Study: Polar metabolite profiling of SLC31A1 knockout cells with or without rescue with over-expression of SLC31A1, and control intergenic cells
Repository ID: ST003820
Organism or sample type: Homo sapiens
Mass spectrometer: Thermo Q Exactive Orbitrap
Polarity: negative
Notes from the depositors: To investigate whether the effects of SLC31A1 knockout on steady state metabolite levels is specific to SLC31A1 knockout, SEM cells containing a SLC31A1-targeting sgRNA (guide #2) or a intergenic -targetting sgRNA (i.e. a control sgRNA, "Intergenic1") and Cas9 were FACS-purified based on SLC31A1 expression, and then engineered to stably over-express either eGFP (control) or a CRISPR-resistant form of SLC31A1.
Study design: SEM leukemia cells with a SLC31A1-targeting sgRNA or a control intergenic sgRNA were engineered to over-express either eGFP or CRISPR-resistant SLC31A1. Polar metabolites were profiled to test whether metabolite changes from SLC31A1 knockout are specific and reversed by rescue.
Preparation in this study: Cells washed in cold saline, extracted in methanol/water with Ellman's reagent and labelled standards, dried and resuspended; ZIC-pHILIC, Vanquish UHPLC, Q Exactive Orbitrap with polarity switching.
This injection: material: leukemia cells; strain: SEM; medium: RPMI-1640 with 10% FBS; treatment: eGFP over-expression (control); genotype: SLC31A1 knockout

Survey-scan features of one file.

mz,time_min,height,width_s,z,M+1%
87.009,8.98,1.9e7,18,-,-
369.085,8.98,1.5e7,10,1,13
352.057,8.98,5.9e6,12,-,-
265.037,8.98,4.1e6,15,-,-
165.040,9.00,1.9e8,11,1,6
88.040,9.03,6.6e6,6,1,3
257.982,9.06,5.6e6,3,1,11
94.981,9.11,2.3e7,13,-,-
139.985,9.11,7.2e6,16,-,-
295.885,9.11,4.4e6,31,-,-
346.056,9.22,7.2e6,12,1,13
106.996,9.22,4.0e6,46,-,-
128.035,9.27,7.7e6,46,-,-
171.041,9.27,5.3e6,11,1,5
145.062,9.30,3.8e7,13,1,5
540.055,9.30,5.3e6,16,-,-
662.103,9.32,6.2e6,14,1,25
217.035,9.35,1.6e7,13,1,9
218.067,9.35,8.8e6,13,1,8
124.007,9.40,8.8e7,13,1,2
153.997,9.43,3.9e7,13,-,-
94.981,9.43,3.6e7,18,-,-
456.087,9.43,8.3e6,16,-,-
131.046,9.46,1.6e7,13,1,4
188.056,9.54,2.9e7,11,1,8
161.046,9.56,7.2e6,11,1,6
261.073,9.59,4.0e6,16,-,-
194.906,9.64,6.7e6,18,-,-
229.976,9.69,6.3e6,11,1,7
106.996,9.70,6.0e6,14,-,-
229.047,9.70,4.5e6,11,1,9
153.997,9.72,4.7e7,18,-,-
123.999,9.72,4.0e6,67,-,-
74.025,9.75,6.3e6,8,-,-
146.046,9.78,2.2e8,5,-,-
214.049,9.78,1.6e7,13,1,6
104.035,9.78,5.0e6,13,-,-
130.051,9.83,1.3e7,8,-,-
146.046,9.86,4.8e8,6,1,6
128.035,9.86,7.4e7,16,1,5
